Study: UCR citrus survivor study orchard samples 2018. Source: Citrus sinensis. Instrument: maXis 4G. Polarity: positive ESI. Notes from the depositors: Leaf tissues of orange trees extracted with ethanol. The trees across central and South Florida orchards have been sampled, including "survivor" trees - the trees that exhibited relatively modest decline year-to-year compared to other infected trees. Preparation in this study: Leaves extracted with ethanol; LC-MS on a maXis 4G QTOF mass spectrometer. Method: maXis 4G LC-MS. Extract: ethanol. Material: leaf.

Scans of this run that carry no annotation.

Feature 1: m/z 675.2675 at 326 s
M/Z,rel. int. %
243.0628,10
273.1467,10
425.0827,10
455.1341,18
456.1373,13
457.1725,18
468.1840,16
497.1825,34
498.1851,16
499.1738,14
514.1858,17
524.1636,29
528.2045,20
529.2145,11
556.1931,17
557.1967,12
597.2006,27
598.1982,10
599.1917,12
629.2288,100
630.2209,53
631.2221,20
647.2366,15
648.2354,12
672.3247,11
673.2682,14
673.3699,11
675.2692,75

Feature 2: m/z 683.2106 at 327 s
M/Z,rel. int. %
425.0840,29
426.0884,6
440.1087,16
441.1111,5
455.1319,100
456.1352,25
457.1391,4

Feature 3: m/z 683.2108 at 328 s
M/Z,rel. int. %
425.0849,25
426.0875,6
440.1072,13
441.1131,4
455.1318,100
456.1380,28
457.1402,4

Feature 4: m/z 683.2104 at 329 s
M/Z,rel. int. %
425.0853,24
426.0885,6
440.1074,18
441.1099,3
455.1322,100
456.1370,28
457.1334,4

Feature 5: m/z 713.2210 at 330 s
M/Z,rel. int. %
259.0906,3
351.1226,2
397.0912,3
425.0865,19
426.0869,11
440.1077,21
441.1078,6
455.1309,100
456.1370,28
457.1443,4

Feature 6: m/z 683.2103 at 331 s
M/Z,rel. int. %
91.0533,3
112.1127,4
167.0708,4
229.0833,5
285.2171,4
286.0707,4
323.1437,5
352.1111,4
381.1908,3
411.1199,4
425.0858,28
425.1275,14
427.0941,9
428.0998,9
440.1111,14
447.1209,4
455.0657,4
455.1322,100
456.1349,26
457.1391,6
464.1558,4
473.1461,5
525.2598,5
569.6844,4
613.3056,6
676.9351,3
680.2424,4
680.4127,5

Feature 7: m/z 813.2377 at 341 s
M/Z,rel. int. %
365.0654,14
366.0687,3
380.0857,9
381.0917,2
395.1111,100
396.1149,22
397.1170,4
411.0745,3
437.1975,6
439.2069,2
441.1151,10

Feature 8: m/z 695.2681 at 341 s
M/Z,rel. int. %
323.1466,100
324.1523,18
365.0611,16
366.0714,4
380.0904,5
395.1110,58
396.1151,13
397.1150,3
413.1169,3
441.1210,3

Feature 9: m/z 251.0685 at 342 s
M/Z,rel. int. %
111.0395,11
115.0551,8
131.0044,10
131.0828,14
134.0797,16
137.0233,7
147.0996,8
149.0205,12
175.0394,6
179.0672,13
182.0451,63
196.0657,6
217.1361,6
251.0706,100

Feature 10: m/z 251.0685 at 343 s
M/Z,rel. int. %
81.0732,8
95.0882,10
105.0686,11
111.0385,13
121.0998,9
128.0647,8
134.0014,9
136.0411,14
137.0027,7
137.0219,27
146.0604,11
149.1375,11
167.0355,7
174.0937,8
182.0125,9
182.0458,96
183.0490,23
186.0584,9
195.0701,6
233.1431,10
251.0687,100

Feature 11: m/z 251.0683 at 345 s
M/Z,rel. int. %
81.0682,5
111.0458,47
129.0720,14
134.0381,12
136.0436,12
137.0227,100
137.0452,12
138.0194,15
145.1045,16
149.0248,22
156.9795,11
166.0733,10
167.0344,7
167.1039,12
174.9739,11
176.0080,10
182.0454,92
183.0465,12
195.0637,6
206.0834,8
213.0602,20
216.9869,15
227.0980,12
229.0335,10
231.1000,6
233.1133,7
248.0486,10
251.0686,100

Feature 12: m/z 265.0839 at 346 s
M/Z,rel. int. %
77.0457,8
109.1026,17
111.0411,13
134.0950,10
137.1323,10
147.0814,13
167.9905,12
169.0884,14
177.0507,11
178.0462,12
179.0706,9
179.1053,13
180.0739,12
181.0876,43
186.0891,11
196.1125,65
198.1177,10
206.0813,12
211.0845,16
224.1073,23
231.1662,11
236.1433,15
243.9532,13
245.8505,10
248.1660,12
248.2107,11
249.1837,10
265.0864,100

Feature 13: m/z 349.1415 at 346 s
M/Z,rel. int. %
87.0987,7
139.0675,7
164.0330,5
165.1289,5
173.0621,6
227.0708,5
231.0765,7
242.1434,5
242.2082,8
243.1645,7
247.0469,5
259.1616,6
259.2122,6
280.1086,8
280.9738,5
292.1040,5
299.0513,5
301.0857,8
305.1194,5
318.0596,5
319.0445,5
327.1053,7
329.1387,8
333.1715,5
345.1146,5
347.1069,7
347.2652,8
349.1446,100

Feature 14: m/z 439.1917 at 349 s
M/Z,rel. int. %
131.0016,6
137.0172,2
147.0410,3
156.0372,17
158.9971,3
165.0195,9
195.0578,2
196.1103,3
201.0101,3
228.0599,7
229.0840,3
230.0963,3
237.0288,2
277.1380,9
293.0570,6
311.0587,3
317.1889,3
320.7596,2
335.1885,3
358.1649,42
358.6634,10
359.1634,7
383.2821,3
395.1884,3
421.1679,3
421.2942,2
423.1806,3
439.1914,100

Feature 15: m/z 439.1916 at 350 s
M/Z,rel. int. %
107.0813,8
147.0367,8
165.0184,100
175.0374,8
179.0408,7
189.0897,9
189.1244,7
201.0565,6
219.0168,10
228.0528,10
229.0875,9
233.0385,8
237.0577,12
240.1664,6
275.2004,6
277.1358,8
285.1128,13
325.1468,6
358.0535,6
358.1694,26
358.6507,7
365.1304,6
367.1203,26
385.1266,16
423.1798,29
426.0861,8
437.2357,9
439.1924,77

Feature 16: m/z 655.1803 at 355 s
M/Z,rel. int. %
227.1837,4
257.0838,4
333.2019,5
335.2211,6
395.1179,6
397.0886,4
397.2000,4
405.1228,4
406.1173,4
411.1056,21
412.1265,3
423.1960,3
425.1205,5
426.1471,5
427.1019,100
427.8959,3
428.1055,19
429.1078,13
430.1132,3
437.6852,4
496.1447,5
497.1659,4
498.1469,6
557.1644,10
558.1739,3
614.1768,3
616.1813,17
617.1580,3

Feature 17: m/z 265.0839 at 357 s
M/Z,rel. int. %
99.0474,21
131.0784,15
135.0849,15
141.0318,13
143.0939,16
159.0336,31
161.9974,15
185.0168,16
189.0592,14
195.0140,14
199.0148,12
203.0291,18
203.1203,21
214.0242,24
216.0598,18
217.1733,16
219.1391,18
225.0842,16
226.0323,36
235.0408,23
237.0191,12
237.0636,14
243.0517,12
244.0257,13
245.0501,19
250.0632,49
253.0645,16
265.0815,100

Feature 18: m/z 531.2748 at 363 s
M/Z,rel. int. %
83.0493,2
111.0430,3
116.0710,3
119.0854,100
120.0888,11
133.0650,9
135.0819,4
243.1014,3
263.1294,10
307.1179,2
397.2035,3
411.1810,2
531.2755,11

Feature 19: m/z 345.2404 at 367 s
M/Z,rel. int. %
81.0302,98
99.0479,17
125.0569,31
132.0576,14
133.1045,14
135.1152,15
136.0142,14
159.1216,15
173.1022,20
196.0347,14
221.1852,14
223.2080,14
233.0118,22
241.0465,15
243.1020,14
243.1726,84
261.1876,22
284.0638,22
285.0620,14
287.2279,17
293.1422,14
299.1664,18
312.0731,35
330.0832,18
343.1218,35
343.1859,27
343.2469,77
345.2435,100

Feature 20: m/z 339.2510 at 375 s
M/Z,rel. int. %
130.0749,2
133.0611,3
153.1280,2
162.0309,2
175.0295,2
177.1182,1
178.9985,2
179.0741,2
215.2020,2
224.1373,2
250.9473,2
281.0723,1
282.8307,1
285.0470,1
290.1409,2
297.2435,2
307.0895,1
310.0678,3
310.1086,2
313.0667,2
316.1119,2
320.2520,2
321.2568,1
325.0889,3
337.1098,3
337.1600,3
337.2129,2
339.2502,100

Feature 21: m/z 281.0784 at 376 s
M/Z,rel. int. %
90.9771,9
121.1028,20
123.1172,17
159.0433,4
175.1595,9
217.1913,8
223.1297,8
225.0980,7
235.1986,15
241.0994,10
243.0605,12
256.0814,8
258.0840,11
259.0854,13
260.3122,15
263.2081,6
266.8874,10
281.0746,100

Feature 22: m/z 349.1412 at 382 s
M/Z,rel. int. %
81.0280,5
81.0699,4
84.9582,4
120.0823,4
123.0408,4
123.0801,4
129.0710,4
142.9631,5
147.1113,5
152.9856,5
163.1512,4
164.1538,4
175.0410,4
177.0419,5
178.0426,5
203.0709,5
215.0488,8
229.0428,5
237.2178,4
239.2105,4
245.0891,6
258.9403,7
265.1411,5
299.1087,6
327.1872,4
331.2336,6
339.0781,4
349.1406,100

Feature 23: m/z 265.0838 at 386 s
M/Z,rel. int. %
105.0662,14
131.0057,9
131.0476,12
147.0362,8
147.0836,12
149.0185,10
154.0780,14
156.0446,15
168.0301,15
176.1129,14
177.0551,46
182.0462,10
193.0388,8
196.1138,10
197.0952,9
205.1917,12
207.0313,10
211.0707,11
212.0709,9
245.0876,9
248.1505,12
249.0551,11
249.1222,14
254.0259,14
257.1341,19
263.1621,13
263.1935,11
265.0816,100

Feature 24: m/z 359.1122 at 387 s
M/Z,rel. int. %
104.0634,6
137.0608,6
155.1059,6
175.0348,6
257.0676,8
265.0670,6
273.0516,9
283.0620,8
285.0607,8
295.0778,8
297.0918,7
298.0691,8
299.0834,8
300.0671,7
301.0896,12
311.0563,33
312.0767,13
315.0871,8
329.0692,28
330.0653,7
337.0887,6
343.0779,9
344.1012,8
356.1541,10
357.1525,52
357.2172,11
357.2592,9
359.1102,100

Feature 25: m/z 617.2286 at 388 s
M/Z,rel. int. %
95.0859,3
124.9898,3
162.9382,3
182.9928,3
228.9467,3
228.9677,4
229.0849,3
261.1330,3
264.9692,8
282.9781,8
295.1632,3
300.9870,4
301.2015,3
315.1655,3
317.1784,14
318.1817,3
333.1680,3
335.1898,12
336.1963,3
353.2112,3
357.0211,10
373.1482,2
402.2863,3
494.2393,3
599.2096,3
615.2564,3
615.3070,4
617.2306,100

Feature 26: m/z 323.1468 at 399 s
M/Z,rel. int. %
81.0702,2
95.0882,3
123.1364,2
127.0646,2
135.0488,2
145.0488,2
151.1153,2
158.0696,2
169.1052,2
183.0826,3
200.0503,2
213.0536,2
239.0638,2
255.0647,2
255.0900,2
256.0657,5
281.0795,14
282.0875,3
290.0743,2
290.1303,2
293.0857,3
294.0767,21
295.0789,5
297.1172,3
299.0894,9
306.1140,2
308.0938,3
323.1465,100

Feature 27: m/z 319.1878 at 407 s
M/Z,rel. int. %
98.8678,3
107.0676,3
125.0957,3
148.0459,3
149.0247,13
163.0772,5
167.0355,3
181.1245,3
194.0451,34
195.1009,3
214.1915,3
219.1798,3
230.0599,3
234.0739,4
238.1036,3
241.0925,3
241.1465,6
255.0956,3
259.0960,7
269.1389,8
270.1382,4
277.1355,3
278.1510,5
281.0805,12
302.2209,4
317.0701,3
317.1815,4
319.1875,100

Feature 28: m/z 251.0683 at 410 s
M/Z,rel. int. %
83.0835,9
107.0730,9
133.0251,8
137.0578,4
149.0585,7
166.0704,6
169.0493,9
178.1302,9
182.0516,9
187.1462,6
195.0751,12
197.0936,9
209.1127,10
211.0847,8
215.1609,5
222.1060,6
227.0896,7
228.9516,4
229.0626,8
233.1790,7
241.1418,6
251.0683,100

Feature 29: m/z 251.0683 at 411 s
M/Z,rel. int. %
93.0675,5
95.0877,5
133.0647,6
157.0157,5
172.0508,8
179.1111,7
193.0883,9
195.0628,7
197.0352,9
199.0545,7
206.0822,11
209.0067,5
209.1298,5
215.1783,13
224.2404,12
225.0598,8
235.1488,6
236.0632,9
239.0558,6
239.1298,3
251.0684,100

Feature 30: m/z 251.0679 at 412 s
M/Z,rel. int. %
95.0867,15
96.0543,6
108.0906,7
123.1163,10
136.1212,8
147.0397,14
153.0521,8
171.1403,15
173.0961,9
173.1370,9
174.1006,11
177.1524,7
189.0464,9
196.1237,15
213.0582,16
222.1974,8
232.0912,10
234.1950,12
251.0711,100
